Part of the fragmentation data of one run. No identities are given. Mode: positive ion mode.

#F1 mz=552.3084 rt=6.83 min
98.981 (rel. 587),
104.103 (rel. 696),
106.046 (rel. 358),
155.005 (rel. 2005),
173.015 (rel. 1194),
184.067 (rel. 2051),
281.996 (rel. 356),
293.273 (rel. 830),
294.274 (rel. 302),
367.307 (rel. 9999),
368.310 (rel. 2201),
380.301 (rel. 1055),
381.302 (rel. 429),
506.340 (rel. 583),
524.349 (rel. 618)

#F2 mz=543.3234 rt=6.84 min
104.103 (rel. 3872),
146.977 (rel. 1846),
184.066 (rel. 379),
240.088 (rel. 313),
341.291 (rel. 2286),
443.234 (rel. 415),
477.207 (rel. 348),
487.261 (rel. 9999),
488.263 (rel. 1200),
506.270 (rel. 328),
506.339 (rel. 878),
543.319 (rel. 449)

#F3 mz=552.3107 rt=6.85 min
98.981 (rel. 898),
106.046 (rel. 477),
155.005 (rel. 1996),
173.015 (rel. 1784),
184.067 (rel. 1037),
293.272 (rel. 1102),
367.307 (rel. 9999),
368.312 (rel. 2649),
369.315 (rel. 473),
380.302 (rel. 1296),
381.303 (rel. 532),
447.270 (rel. 339)

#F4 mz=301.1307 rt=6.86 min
104.103 (rel. 2063),
112.989 (rel. 3650),
118.913 (rel. 1975),
124.997 (rel. 4004),
135.917 (rel. 1499),
136.927 (rel. 4196),
139.120 (rel. 1517),
148.029 (rel. 1499),
162.942 (rel. 3579),
169.907 (rel. 1323),
179.035 (rel. 1323),
180.950 (rel. 1428),
184.068 (rel. 9999),
185.072 (rel. 1816),
192.951 (rel. 2398),
198.962 (rel. 2663),
210.963 (rel. 1376),
301.133 (rel. 2046)

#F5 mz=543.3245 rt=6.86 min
104.103 (rel. 3401),
124.998 (rel. 673),
146.976 (rel. 1963),
162.941 (rel. 834),
165.086 (rel. 668),
180.946 (rel. 632),
184.066 (rel. 1116),
192.948 (rel. 851),
198.957 (rel. 851),
247.197 (rel. 1470),
291.219 (rel. 762),
335.247 (rel. 574),
341.290 (rel. 2397),
443.247 (rel. 771),
487.261 (rel. 9999),
488.266 (rel. 1932),
506.341 (rel. 2192),
513.792 (rel. 542)

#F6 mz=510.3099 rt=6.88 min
98.983 (rel. 1066),
110.094 (rel. 630),
155.008 (rel. 6274),
156.012 (rel. 654),
169.025 (rel. 768),
184.072 (rel. 752),
292.295 (rel. 3547),
293.300 (rel. 784),
294.309 (rel. 1239),
338.299 (rel. 9999),
338.358 (rel. 465),
339.300 (rel. 2636),
340.304 (rel. 455),
356.310 (rel. 1022),
357.310 (rel. 570),
507.208 (rel. 455),
507.320 (rel. 9940),
508.323 (rel. 5058)

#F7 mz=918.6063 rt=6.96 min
98.984 (rel. 550),
142.025 (rel. 525),
155.010 (rel. 840),
173.018 (rel. 482),
184.075 (rel. 823),
294.312 (rel. 533),
327.319 (rel. 887),
407.284 (rel. 512),
425.296 (rel. 4187),
426.302 (rel. 1833),
427.304 (rel. 512),
450.326 (rel. 1351),
451.331 (rel. 853),
466.323 (rel. 2661),
467.323 (rel. 891),
468.339 (rel. 9999),
469.342 (rel. 3193),
473.257 (rel. 3906)

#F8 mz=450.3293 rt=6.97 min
112.999 (rel. 5468),
121.100 (rel. 395),
135.115 (rel. 508),
149.131 (rel. 314),
169.024 (rel. 9999),
170.028 (rel. 502),
187.034 (rel. 655),
265.249 (rel. 537),
339.286 (rel. 8666),
340.288 (rel. 2158)

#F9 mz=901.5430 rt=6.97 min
112.999 (rel. 1570),
135.115 (rel. 349),
169.024 (rel. 9999),
170.029 (rel. 752),
187.035 (rel. 1333),
247.241 (rel. 368),
265.250 (rel. 547),
339.285 (rel. 9037),
340.288 (rel. 2043),
341.293 (rel. 621),
433.266 (rel. 2108),
434.268 (rel. 427)

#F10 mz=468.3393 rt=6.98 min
98.984 (rel. 991),
112.999 (rel. 910),
142.025 (rel. 405),
155.009 (rel. 763),
169.024 (rel. 1957),
247.237 (rel. 373),
294.312 (rel. 9999),
295.315 (rel. 3359),
295.363 (rel. 437),
312.322 (rel. 2413),
313.326 (rel. 944),
339.285 (rel. 2411),
340.288 (rel. 822),
392.288 (rel. 805),
393.290 (rel. 464),
425.295 (rel. 417),
448.315 (rel. 693),
466.325 (rel. 705)

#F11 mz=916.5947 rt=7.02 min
155.010 (rel. 414),
198.052 (rel. 333),
294.312 (rel. 2174),
295.316 (rel. 771),
312.323 (rel. 1290),
313.328 (rel. 310),
392.289 (rel. 482),
448.316 (rel. 1262),
449.318 (rel. 371),
466.326 (rel. 9999),
467.328 (rel. 2417),
468.332 (rel. 462)

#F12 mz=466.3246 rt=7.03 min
155.008 (rel. 848),
294.312 (rel. 9999),
295.314 (rel. 3000),
312.320 (rel. 3662),
313.323 (rel. 752),
392.284 (rel. 870),
448.310 (rel. 811),
466.320 (rel. 1431)

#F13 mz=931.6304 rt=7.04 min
155.008 (rel. 352),
294.310 (rel. 1777),
295.314 (rel. 346),
312.320 (rel. 1258),
392.285 (rel. 355),
448.309 (rel. 1020),
466.320 (rel. 9999),
467.323 (rel. 2066)

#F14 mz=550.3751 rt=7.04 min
104.105 (rel. 1623),
124.997 (rel. 430),
184.070 (rel. 9999),
185.073 (rel. 525),
367.313 (rel. 310),
532.363 (rel. 389),
550.375 (rel. 1764)

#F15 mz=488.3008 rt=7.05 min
136.928 (rel. 876),
145.994 (rel. 598),
176.989 (rel. 4416),
192.954 (rel. 1024),
194.997 (rel. 900),
210.962 (rel. 1132),
228.977 (rel. 705),
294.310 (rel. 731),
295.316 (rel. 553),
312.321 (rel. 811),
365.295 (rel. 574),
427.251 (rel. 1017),
443.215 (rel. 713),
445.259 (rel. 9999),
446.263 (rel. 2749),
461.221 (rel. 1427),
479.232 (rel. 900),
488.298 (rel. 842)

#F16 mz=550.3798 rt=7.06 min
104.106 (rel. 1965),
124.998 (rel. 518),
184.072 (rel. 9999),
185.074 (rel. 601),
367.315 (rel. 358),
532.367 (rel. 432),
550.378 (rel. 1655)

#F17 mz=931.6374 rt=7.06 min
155.008 (rel. 364),
294.311 (rel. 2012),
295.315 (rel. 461),
312.322 (rel. 1191),
313.324 (rel. 311),
448.311 (rel. 1068),
466.323 (rel. 9999),
467.325 (rel. 2069),
468.329 (rel. 305)

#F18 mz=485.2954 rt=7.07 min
136.929 (rel. 3386),
154.938 (rel. 1691),
176.990 (rel. 4724),
192.955 (rel. 2839),
195.000 (rel. 1610),
210.967 (rel. 1068),
234.907 (rel. 919),
290.930 (rel. 1256),
294.310 (rel. 2215),
308.943 (rel. 1925),
312.322 (rel. 2033),
346.955 (rel. 942),
364.969 (rel. 1359),
427.249 (rel. 1302),
443.215 (rel. 2079),
445.261 (rel. 9999),
461.227 (rel. 3432),
479.238 (rel. 2085)

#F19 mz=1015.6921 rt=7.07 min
104.105 (rel. 1290),
184.071 (rel. 2666),
185.069 (rel. 323),
466.324 (rel. 416),
532.366 (rel. 746),
550.378 (rel. 9999),
551.381 (rel. 2998),
552.381 (rel. 594)

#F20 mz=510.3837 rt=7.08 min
98.983 (rel. 970),
104.105 (rel. 6777),
105.108 (rel. 470),
124.998 (rel. 3474),
126.000 (rel. 444),
155.010 (rel. 477),
166.062 (rel. 727),
181.023 (rel. 2207),
184.071 (rel. 9999),
185.074 (rel. 595),
186.076 (rel. 322),
240.098 (rel. 1566),
339.223 (rel. 322),
367.320 (rel. 428),
449.233 (rel. 474),
507.320 (rel. 1122),
508.368 (rel. 2585),
510.383 (rel. 3078)

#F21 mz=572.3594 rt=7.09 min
104.105 (rel. 3545),
105.105 (rel. 696),
111.068 (rel. 727),
146.982 (rel. 1143),
149.025 (rel. 1319),
184.073 (rel. 717),
242.974 (rel. 769),
289.972 (rel. 707),
297.242 (rel. 977),
323.248 (rel. 707),
352.933 (rel. 727),
367.314 (rel. 1496),
368.316 (rel. 1122),
440.181 (rel. 727),
513.286 (rel. 9999),
514.292 (rel. 2890),
539.984 (rel. 946),
572.360 (rel. 1943)

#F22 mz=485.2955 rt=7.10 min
103.060 (rel. 1620),
112.996 (rel. 1882),
155.004 (rel. 2024),
169.026 (rel. 1518),
173.008 (rel. 1660),
176.988 (rel. 4575),
184.071 (rel. 2956),
281.118 (rel. 1620),
290.981 (rel. 1457),
294.316 (rel. 3623),
331.129 (rel. 1478),
341.294 (rel. 2024),
342.299 (rel. 2429),
381.030 (rel. 2186),
445.261 (rel. 9999),
448.245 (rel. 1478),
461.231 (rel. 1964),
479.242 (rel. 2793)

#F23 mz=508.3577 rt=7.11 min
104.103 (rel. 6015),
105.107 (rel. 312),
124.995 (rel. 5019),
126.000 (rel. 463),
163.008 (rel. 271),
166.057 (rel. 1760),
167.062 (rel. 253),
181.019 (rel. 3899),
182.022 (rel. 330),
184.067 (rel. 7641),
185.071 (rel. 585),
240.091 (rel. 3938),
241.095 (rel. 447),
336.317 (rel. 290),
339.273 (rel. 258),
367.307 (rel. 571),
508.357 (rel. 9999)

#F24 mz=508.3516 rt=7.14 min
104.102 (rel. 6391),
124.994 (rel. 4931),
155.002 (rel. 308),
166.053 (rel. 2842),
169.020 (rel. 372),
181.017 (rel. 3425),
182.021 (rel. 538),
184.065 (rel. 9999),
185.068 (rel. 807),
224.096 (rel. 374),
240.088 (rel. 3549),
241.089 (rel. 383),
367.300 (rel. 306),
369.279 (rel. 752),
508.351 (rel. 7475)

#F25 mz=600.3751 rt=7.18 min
104.102 (rel. 3108),
105.132 (rel. 507),
107.046 (rel. 739),
124.993 (rel. 828),
143.137 (rel. 554),
149.125 (rel. 726),
184.066 (rel. 9999),
244.970 (rel. 554),
265.239 (rel. 1691),
283.253 (rel. 910),
301.129 (rel. 3510),
302.130 (rel. 1006),
321.221 (rel. 698),
418.320 (rel. 684),
541.146 (rel. 589),
582.374 (rel. 787),
583.371 (rel. 500),
600.377 (rel. 1937)

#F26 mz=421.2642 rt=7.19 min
112.997 (rel. 7597),
116.984 (rel. 644),
129.124 (rel. 663),
133.063 (rel. 1086),
153.124 (rel. 740),
155.007 (rel. 2212),
157.010 (rel. 673),
169.023 (rel. 9999),
181.020 (rel. 971),
183.045 (rel. 702),
199.972 (rel. 635),
230.144 (rel. 625),
265.240 (rel. 1433),
276.950 (rel. 846),
302.014 (rel. 788),
321.203 (rel. 663),
339.215 (rel. 2259),
419.270 (rel. 3615)

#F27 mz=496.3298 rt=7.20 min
104.107 (rel. 1957),
112.999 (rel. 738),
130.083 (rel. 791),
155.005 (rel. 1144),
166.148 (rel. 801),
173.018 (rel. 915),
184.069 (rel. 4111),
200.014 (rel. 791),
225.073 (rel. 728),
251.156 (rel. 738),
293.025 (rel. 749),
313.268 (rel. 843),
324.318 (rel. 1936),
326.266 (rel. 1082),
355.314 (rel. 9999),
356.315 (rel. 2258),
463.211 (rel. 947),
496.330 (rel. 874)

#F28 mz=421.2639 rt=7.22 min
94.991 (rel. 743),
95.083 (rel. 1046),
98.981 (rel. 1827),
112.998 (rel. 6450),
139.015 (rel. 821),
155.009 (rel. 4692),
157.011 (rel. 713),
169.024 (rel. 9999),
184.071 (rel. 1241),
185.011 (rel. 860),
186.968 (rel. 713),
207.164 (rel. 713),
247.878 (rel. 674),
265.243 (rel. 752),
295.189 (rel. 1290),
321.207 (rel. 1144),
340.225 (rel. 1114),
343.196 (rel. 928)

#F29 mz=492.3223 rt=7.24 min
155.005 (rel. 645),
320.316 (rel. 9999),
321.320 (rel. 2715),
322.323 (rel. 448),
338.325 (rel. 3305),
339.329 (rel. 906),
418.289 (rel. 638),
474.310 (rel. 630),
492.322 (rel. 1457)

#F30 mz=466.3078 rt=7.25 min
98.980 (rel. 536),
119.085 (rel. 428),
155.003 (rel. 873),
161.087 (rel. 728),
169.015 (rel. 525),
184.062 (rel. 460),
255.090 (rel. 445),
292.282 (rel. 696),
294.302 (rel. 9999),
295.303 (rel. 1987),
296.308 (rel. 589),
309.108 (rel. 525),
312.312 (rel. 2881),
322.945 (rel. 584),
392.274 (rel. 953),
409.150 (rel. 809),
448.299 (rel. 728),
466.306 (rel. 637)

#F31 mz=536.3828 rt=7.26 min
104.103 (rel. 5048),
124.995 (rel. 721),
155.001 (rel. 820),
184.066 (rel. 9999),
185.072 (rel. 622),
258.099 (rel. 886),
321.243 (rel. 539),
355.306 (rel. 506),
356.306 (rel. 446),
362.320 (rel. 864),
393.319 (rel. 424),
394.322 (rel. 654),
438.080 (rel. 424),
447.203 (rel. 396),
457.337 (rel. 484),
475.247 (rel. 511),
520.350 (rel. 522),
536.383 (rel. 2370)

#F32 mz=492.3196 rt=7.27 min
155.001 (rel. 740),
320.315 (rel. 9999),
321.318 (rel. 1966),
322.320 (rel. 394),
338.324 (rel. 3115),
339.328 (rel. 818),
418.285 (rel. 683),
474.306 (rel. 654),
492.320 (rel. 999)

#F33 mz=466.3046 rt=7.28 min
140.987 (rel. 720),
155.003 (rel. 2170),
169.018 (rel. 1267),
294.302 (rel. 9999),
295.306 (rel. 2282),
304.774 (rel. 695),
309.107 (rel. 695),
310.296 (rel. 686),
312.210 (rel. 746),
312.310 (rel. 5346),
313.314 (rel. 1372),
339.277 (rel. 894),
367.267 (rel. 989),
392.275 (rel. 738),
409.153 (rel. 972),
449.290 (rel. 798),
453.039 (rel. 755),
466.309 (rel. 2084)

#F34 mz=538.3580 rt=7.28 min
104.102 (rel. 3054),
105.105 (rel. 428),
111.070 (rel. 314),
124.995 (rel. 435),
166.053 (rel. 651),
184.064 (rel. 9999),
185.068 (rel. 954),
258.099 (rel. 583),
355.300 (rel. 493),
461.272 (rel. 318),
520.344 (rel. 579),
536.382 (rel. 761),
538.356 (rel. 2489)

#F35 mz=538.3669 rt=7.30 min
104.104 (rel. 2893),
124.996 (rel. 482),
155.004 (rel. 452),
163.004 (rel. 512),
166.055 (rel. 492),
175.071 (rel. 382),
184.067 (rel. 9999),
185.028 (rel. 392),
185.069 (rel. 829),
207.014 (rel. 352),
287.089 (rel. 377),
296.343 (rel. 407),
318.302 (rel. 437),
335.247 (rel. 362),
355.303 (rel. 839),
520.359 (rel. 974),
536.385 (rel. 497),
538.366 (rel. 2873)

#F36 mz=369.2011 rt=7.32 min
91.053 (rel. 1048),
104.062 (rel. 429),
105.067 (rel. 675),
107.085 (rel. 705),
108.087 (rel. 370),
109.100 (rel. 586),
117.069 (rel. 649),
119.084 (rel. 9999),
120.087 (rel. 1186),
121.095 (rel. 311),
131.081 (rel. 347),
133.063 (rel. 1904),
134.070 (rel. 301),
135.079 (rel. 895),
151.073 (rel. 367),
159.114 (rel. 636),
327.230 (rel. 403)

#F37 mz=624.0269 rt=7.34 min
184.071 (rel. 526),
393.965 (rel. 344),
475.986 (rel. 346),
477.983 (rel. 437),
539.998 (rel. 1483),
558.008 (rel. 478),
622.021 (rel. 9999),
624.024 (rel. 339)

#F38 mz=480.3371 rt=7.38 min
98.979 (rel. 1346),
136.997 (rel. 1276),
155.008 (rel. 2219),
184.072 (rel. 1499),
200.895 (rel. 944),
308.327 (rel. 9999),
309.333 (rel. 2173),
326.337 (rel. 4133),
339.283 (rel. 1145),
341.298 (rel. 1369),
342.303 (rel. 980),
365.300 (rel. 1193),
397.197 (rel. 1110),
406.304 (rel. 1157),
449.223 (rel. 1003),
477.258 (rel. 944),
478.322 (rel. 1098),
480.337 (rel. 1251)

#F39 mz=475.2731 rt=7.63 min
112.997 (rel. 468),
134.981 (rel. 2462),
135.113 (rel. 812),
169.021 (rel. 461),
176.988 (rel. 981),
179.101 (rel. 474),
184.069 (rel. 806),
201.000 (rel. 500),
209.017 (rel. 1611),
261.294 (rel. 455),
324.798 (rel. 455),
337.276 (rel. 585),
341.300 (rel. 4462),
342.306 (rel. 1734),
366.323 (rel. 474),
381.292 (rel. 1280),
457.259 (rel. 702),
475.274 (rel. 9999)

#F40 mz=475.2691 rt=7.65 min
127.112 (rel. 276),
134.979 (rel. 2885),
150.942 (rel. 290),
154.933 (rel. 290),
209.015 (rel. 1688),
242.985 (rel. 411),
262.931 (rel. 263),
304.941 (rel. 293),
332.027 (rel. 303),
341.298 (rel. 4482),
341.337 (rel. 313),
342.091 (rel. 283),
342.299 (rel. 1860),
343.300 (rel. 455),
381.293 (rel. 1220),
443.245 (rel. 1014),
444.237 (rel. 381),
475.268 (rel. 9999)

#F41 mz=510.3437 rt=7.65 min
98.984 (rel. 375),
142.024 (rel. 438),
155.007 (rel. 501),
169.023 (rel. 1808),
173.015 (rel. 639),
181.019 (rel. 331),
184.070 (rel. 904),
187.032 (rel. 410),
216.060 (rel. 336),
295.294 (rel. 377),
338.335 (rel. 1687),
339.335 (rel. 684),
341.297 (rel. 1755),
342.301 (rel. 438),
369.328 (rel. 9999),
370.330 (rel. 1816),
371.333 (rel. 601)

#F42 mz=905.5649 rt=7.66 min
112.997 (rel. 790),
169.022 (rel. 9999),
170.025 (rel. 357),
184.067 (rel. 341),
187.032 (rel. 844),
341.297 (rel. 8183),
342.300 (rel. 1692),
343.305 (rel. 500),
435.277 (rel. 3164),
436.279 (rel. 804),
475.265 (rel. 527)

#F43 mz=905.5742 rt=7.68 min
112.999 (rel. 1284),
169.024 (rel. 9999),
170.026 (rel. 497),
184.070 (rel. 301),
187.035 (rel. 766),
267.267 (rel. 303),
341.301 (rel. 9872),
342.304 (rel. 2408),
435.281 (rel. 3750),
436.283 (rel. 1324)

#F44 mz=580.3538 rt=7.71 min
95.083 (rel. 470),
98.984 (rel. 1234),
106.049 (rel. 470),
149.131 (rel. 353),
155.009 (rel. 2315),
173.019 (rel. 1579),
260.051 (rel. 328),
321.312 (rel. 1261),
322.311 (rel. 390),
395.347 (rel. 9999),
395.401 (rel. 603),
396.350 (rel. 2619),
397.348 (rel. 466),
408.343 (rel. 1540),
409.346 (rel. 608),
475.309 (rel. 388),
492.242 (rel. 334)

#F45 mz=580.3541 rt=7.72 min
98.984 (rel. 954),
106.049 (rel. 481),
121.101 (rel. 341),
123.115 (rel. 322),
135.115 (rel. 301),
155.009 (rel. 1860),
173.019 (rel. 2732),
260.051 (rel. 550),
303.297 (rel. 473),
321.312 (rel. 1150),
322.314 (rel. 473),
395.348 (rel. 9999),
396.350 (rel. 3608),
397.355 (rel. 498),
408.342 (rel. 2717),
409.345 (rel. 434),
475.311 (rel. 475),
491.237 (rel. 368)

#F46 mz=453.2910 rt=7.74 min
109.100 (rel. 478),
112.999 (rel. 6425),
169.025 (rel. 9999),
170.028 (rel. 322),
187.035 (rel. 879),
267.263 (rel. 378),
285.275 (rel. 344),
341.301 (rel. 9569),
342.303 (rel. 2030),
343.307 (rel. 417)

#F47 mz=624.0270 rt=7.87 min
393.965 (rel. 407),
475.987 (rel. 323),
477.983 (rel. 623),
539.999 (rel. 1556),
558.008 (rel. 506),
622.022 (rel. 9999),
624.024 (rel. 313)

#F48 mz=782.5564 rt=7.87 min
125.000 (rel. 482),
146.980 (rel. 1919),
180.004 (rel. 419),
184.071 (rel. 9999),
185.071 (rel. 514),
186.070 (rel. 413),
239.234 (rel. 536),
327.228 (rel. 429),
467.242 (rel. 456),
511.197 (rel. 477),
554.320 (rel. 403),
577.505 (rel. 557),
578.517 (rel. 668),
599.491 (rel. 1219),
600.498 (rel. 997),
723.481 (rel. 1554),
724.487 (rel. 721),
782.555 (rel. 2057)

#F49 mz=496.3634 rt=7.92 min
142.023 (rel. 300),
155.007 (rel. 781),
184.069 (rel. 935),
267.158 (rel. 541),
285.167 (rel. 387),
303.175 (rel. 510),
322.339 (rel. 9999),
323.343 (rel. 2376),
324.346 (rel. 641),
340.349 (rel. 2917),
341.352 (rel. 1262),
420.310 (rel. 798),
421.319 (rel. 618),
476.340 (rel. 668),
477.340 (rel. 377),
494.348 (rel. 1716)

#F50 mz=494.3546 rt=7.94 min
155.008 (rel. 673),
322.343 (rel. 9999),
323.347 (rel. 2580),
324.348 (rel. 371),
340.353 (rel. 2793),
341.356 (rel. 693),
420.317 (rel. 972),
476.344 (rel. 867),
494.354 (rel. 1455)

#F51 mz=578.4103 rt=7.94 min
98.987 (rel. 343),
104.106 (rel. 3515),
105.110 (rel. 450),
124.083 (rel. 317),
124.998 (rel. 965),
155.008 (rel. 373),
184.071 (rel. 9999),
185.072 (rel. 1115),
240.093 (rel. 377),
258.105 (rel. 489),
267.161 (rel. 459),
285.169 (rel. 369),
303.181 (rel. 390),
395.351 (rel. 1046),
532.293 (rel. 407),
560.402 (rel. 352),
561.403 (rel. 480),
578.407 (rel. 2152)

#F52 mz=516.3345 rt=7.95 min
120.965 (rel. 1627),
146.000 (rel. 1391),
176.991 (rel. 7123),
320.862 (rel. 778),
323.345 (rel. 1064),
341.237 (rel. 788),
393.324 (rel. 2149),
420.721 (rel. 952),
455.284 (rel. 1023),
473.295 (rel. 9999),
474.299 (rel. 5219),
475.307 (rel. 1167),
478.322 (rel. 1218),
479.323 (rel. 829),
489.263 (rel. 1013),
504.341 (rel. 890),
508.285 (rel. 880),
516.330 (rel. 1228)

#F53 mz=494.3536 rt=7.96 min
155.008 (rel. 731),
322.342 (rel. 9999),
323.344 (rel. 1982),
340.351 (rel. 1980),
341.354 (rel. 594),
420.315 (rel. 601),
476.340 (rel. 564),
494.351 (rel. 1236)

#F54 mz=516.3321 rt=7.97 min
120.965 (rel. 871),
136.928 (rel. 671),
145.999 (rel. 742),
176.989 (rel. 3691),
177.019 (rel. 495),
184.065 (rel. 536),
194.997 (rel. 1455),
322.339 (rel. 530),
328.957 (rel. 459),
393.321 (rel. 1119),
455.284 (rel. 1243),
473.291 (rel. 9999),
474.293 (rel. 1649),
475.306 (rel. 836),
478.318 (rel. 542),
489.254 (rel. 595),
499.310 (rel. 542),
516.331 (rel. 1089)

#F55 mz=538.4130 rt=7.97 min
104.105 (rel. 8730),
105.109 (rel. 1073),
111.117 (rel. 452),
124.997 (rel. 2044),
166.063 (rel. 1311),
167.974 (rel. 671),
184.071 (rel. 9760),
185.073 (rel. 565),
320.328 (rel. 602),
321.201 (rel. 489),
343.197 (rel. 508),
367.338 (rel. 489),
477.258 (rel. 477),
506.342 (rel. 546),
507.264 (rel. 446),
520.402 (rel. 483),
535.309 (rel. 796),
538.414 (rel. 9999)

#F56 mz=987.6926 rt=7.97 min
155.008 (rel. 381),
322.342 (rel. 1694),
323.342 (rel. 693),
340.351 (rel. 1294),
341.354 (rel. 384),
420.317 (rel. 354),
476.338 (rel. 1327),
477.343 (rel. 316),
494.351 (rel. 9999),
495.354 (rel. 2737),
496.358 (rel. 592)

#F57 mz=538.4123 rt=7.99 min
98.982 (rel. 735),
104.105 (rel. 7553),
105.109 (rel. 1103),
124.997 (rel. 3296),
148.108 (rel. 973),
166.061 (rel. 901),
167.977 (rel. 620),
184.070 (rel. 9560),
185.077 (rel. 981),
240.088 (rel. 671),
295.189 (rel. 591),
322.352 (rel. 735),
355.301 (rel. 591),
366.325 (rel. 649),
477.257 (rel. 656),
478.327 (rel. 591),
536.320 (rel. 598),
538.412 (rel. 9999)

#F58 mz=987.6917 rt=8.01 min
174.141 (rel. 691),
184.069 (rel. 2297),
220.096 (rel. 719),
265.282 (rel. 654),
322.345 (rel. 1316),
323.337 (rel. 1904),
340.353 (rel. 3408),
341.351 (rel. 738),
420.314 (rel. 700),
476.347 (rel. 2436),
477.351 (rel. 654),
478.347 (rel. 644),
491.222 (rel. 719),
494.350 (rel. 9999),
495.353 (rel. 3996),
496.357 (rel. 1540),
526.327 (rel. 654),
538.311 (rel. 700)

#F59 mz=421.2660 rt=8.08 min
98.983 (rel. 5678),
111.114 (rel. 1849),
124.996 (rel. 1776),
155.009 (rel. 9999),
156.019 (rel. 1227),
157.012 (rel. 1117),
159.035 (rel. 1153),
163.015 (rel. 1263),
167.057 (rel. 1190),
184.885 (rel. 1465),
208.104 (rel. 1318),
314.192 (rel. 1263),
321.205 (rel. 4340),
331.210 (rel. 2179),
339.217 (rel. 3791),
355.196 (rel. 1446),
367.994 (rel. 1263),
419.262 (rel. 1483)

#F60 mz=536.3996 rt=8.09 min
98.983 (rel. 1459),
104.105 (rel. 3542),
105.107 (rel. 1180),
124.998 (rel. 2834),
149.098 (rel. 752),
163.111 (rel. 764),
166.059 (rel. 1238),
169.023 (rel. 752),
177.108 (rel. 764),
181.025 (rel. 3403),
184.070 (rel. 9999),
185.074 (rel. 1354),
240.095 (rel. 3147),
340.197 (rel. 845),
347.213 (rel. 787),
397.322 (rel. 1122),
497.268 (rel. 1146),
536.400 (rel. 9052)

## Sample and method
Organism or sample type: Homo sapiens
Acquired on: maXis
Study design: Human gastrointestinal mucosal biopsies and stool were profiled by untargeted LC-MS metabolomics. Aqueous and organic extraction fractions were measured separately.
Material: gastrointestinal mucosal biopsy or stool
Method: organic extract, maXis
Project: Human dataset
